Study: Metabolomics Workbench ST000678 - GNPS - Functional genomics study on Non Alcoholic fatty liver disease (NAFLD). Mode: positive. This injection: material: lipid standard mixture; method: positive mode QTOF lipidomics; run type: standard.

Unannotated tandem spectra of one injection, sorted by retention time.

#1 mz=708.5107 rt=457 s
439.2064 3
495.2651 15
551.3239 18
607.3877 27
663.4516 59
708.5092 100

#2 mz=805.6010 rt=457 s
142.1329 2
143.1158 11
143.1539 100
686.4194 2
745.4494 6
805.5956 81

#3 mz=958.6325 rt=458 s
495.2587 2
551.3246 4
607.3897 12
663.4495 100
680.4732 26
958.6413 6

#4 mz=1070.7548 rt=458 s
551.3295 3
607.3911 10
663.4516 100
680.4778 26
1070.7555 17

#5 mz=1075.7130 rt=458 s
355.0699 3
356.0645 3
357.0686 3
371.0967 2
373.0926 2
413.2642 15
685.4320 100
1040.2616 3
1075.7078 100

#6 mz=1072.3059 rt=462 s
221.0825 1
223.0623 1
266.9981 1
281.0497 4
297.0811 1
341.0158 5
355.0688 16
371.1001 15
415.0352 1
429.0872 10
445.1186 11
503.1022 6
519.1378 2
577.1252 1
799.1841 1
815.2166 1
1021.2382 1
1037.2692 13
1068.8752 1
1072.3043 100

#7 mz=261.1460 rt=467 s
98.9763 100
99.9832 25
140.0000 15
141.0047 7
160.0392 70

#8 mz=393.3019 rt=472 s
71.0926 8
72.0946 3
149.0206 73
150.0267 100
151.0279 52
167.0451 3
168.0333 10
169.0372 6
280.1592 10
281.1660 17

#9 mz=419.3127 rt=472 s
57.0713 2
71.0841 22
149.0212 36
149.0322 13
275.1547 14
358.9600 11
419.3181 100

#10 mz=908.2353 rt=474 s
207.0312 1
223.0616 1
267.0024 2
281.0502 4
297.0812 2
341.0185 5
355.0693 13
371.1002 14
415.0419 1
429.0872 9
445.1189 9
503.1133 1
519.1367 1
873.4843 1
905.3450 1
908.2324 100

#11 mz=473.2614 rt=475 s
59.0633 11
195.0779 2
301.1381 5
353.0057 2
376.8302 2
412.9069 10
413.1435 1
413.2655 15
413.2821 2
414.2685 5
456.3115 3
473.2668 100

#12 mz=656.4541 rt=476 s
252.9830 6
266.1775 3
281.0124 28
297.0055 6
309.0449 64
309.0699 3
327.0493 3
337.0813 12
467.3734 4
549.2943 19
561.3409 3
579.3287 9
579.3525 4
591.3765 100
609.3652 6
609.4123 2
621.4174 40
638.4464 2
639.4312 24
656.4638 70

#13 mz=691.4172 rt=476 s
301.1409 30
413.2648 100
691.4144 38

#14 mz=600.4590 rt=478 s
133.0853 11
177.1125 5
199.1501 3
309.2346 31
309.2498 11
313.2652 10
327.2537 11
327.2945 23
355.2833 21
383.3125 100
415.2392 19
415.2578 12
439.3775 73
439.4154 4
565.5153 59
583.4454 29
583.4917 13
583.5114 4

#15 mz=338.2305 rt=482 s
59.0624 100
60.0656 22
60.0829 32
69.0715 4
84.0809 5
85.0919 2
88.1100 6
101.0598 3
102.0947 2
149.0259 3
167.0721 9
195.0784 7
233.1489 2
256.2611 10
279.1422 4
303.3045 24
321.3162 11

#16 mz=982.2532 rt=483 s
266.9990 1
281.0483 3
297.0802 1
341.0164 4
341.0351 1
355.0692 15
371.1003 19
429.0857 6
429.1102 2
445.1177 11
503.0994 1
503.1201 1
519.1350 4
595.1406 1
982.2567 100

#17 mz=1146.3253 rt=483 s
221.0831 1
223.0626 1
266.9980 1
281.0494 4
295.1010 1
297.0816 1
341.0157 4
355.0685 15
371.1006 14
415.0342 1
429.0880 13
445.1187 11
503.1056 5
519.1367 2
577.1253 1
651.1464 1
741.1923 1
873.1972 1
889.2258 1
1095.2587 1
1111.2870 15
1146.3241 100

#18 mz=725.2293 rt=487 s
59.0626 10
335.1262 8
413.2619 5
608.3981 2
608.4085 1
664.4485 4
664.4796 3
665.1780 1
665.4217 1
665.4553 12
725.2296 100

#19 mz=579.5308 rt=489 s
301.1403 100
579.5340 61

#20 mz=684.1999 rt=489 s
147.0650 1
207.0340 2
221.0826 3
266.9988 1
281.0512 2
295.0997 1
324.9827 1
341.0180 12
355.0681 7
400.9874 2
429.0880 21
445.1203 1
489.0570 1
563.0685 1
611.3929 1
649.2264 1
667.4845 1
684.2021 100

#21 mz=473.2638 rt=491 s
59.0623 10
88.1189 1
195.0471 2
221.1339 2
301.1311 3
303.0412 2
369.0333 1
372.3241 1
413.2690 25
414.2645 6
415.1381 2
415.2574 2
415.2775 2
428.9014 2
438.2884 1
438.3578 2
473.2643 100

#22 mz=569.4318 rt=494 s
291.2105 5
569.4391 100

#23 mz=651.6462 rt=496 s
59.0619 4
261.1130 4
301.1328 1
301.1425 1
413.2653 1
568.3385 1
593.5940 4
651.6533 100

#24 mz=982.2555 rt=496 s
223.0610 1
266.9983 1
281.0508 3
297.0821 1
341.0178 4
355.0692 12
371.1001 15
429.0879 7
445.1190 10
503.1115 1
519.1344 3
982.2562 100

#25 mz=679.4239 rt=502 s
399.1169 3
455.1803 9
511.2413 70
567.3041 33
581.5371 3
623.3662 37
662.4586 2
679.4321 100

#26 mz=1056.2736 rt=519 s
223.0634 1
266.9991 1
281.0509 3
297.0816 1
341.0170 4
355.0698 10
371.1016 13
415.0352 1
429.0875 6
445.1195 9
503.1048 1
519.1375 2
1056.2743 100

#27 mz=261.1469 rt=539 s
54.9891 4
59.0631 5
98.9751 100
99.9790 42
109.1058 4
119.0768 2
140.0016 13
140.0116 5
140.9735 5
141.0034 23
142.0357 7
156.9724 3
158.9999 17
159.0302 25
159.9980 29
160.0329 28
160.0840 8
178.0639 11
200.9644 9
201.0245 42
201.0627 33
244.1189 12

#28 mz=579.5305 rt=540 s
301.1396 100
579.5322 51

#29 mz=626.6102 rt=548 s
277.2166 4
295.2274 5
309.2402 6
327.2534 5
609.5128 12
626.6113 100

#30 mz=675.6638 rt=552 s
360.3513 28
640.6260 100
658.6374 4
675.6639 15
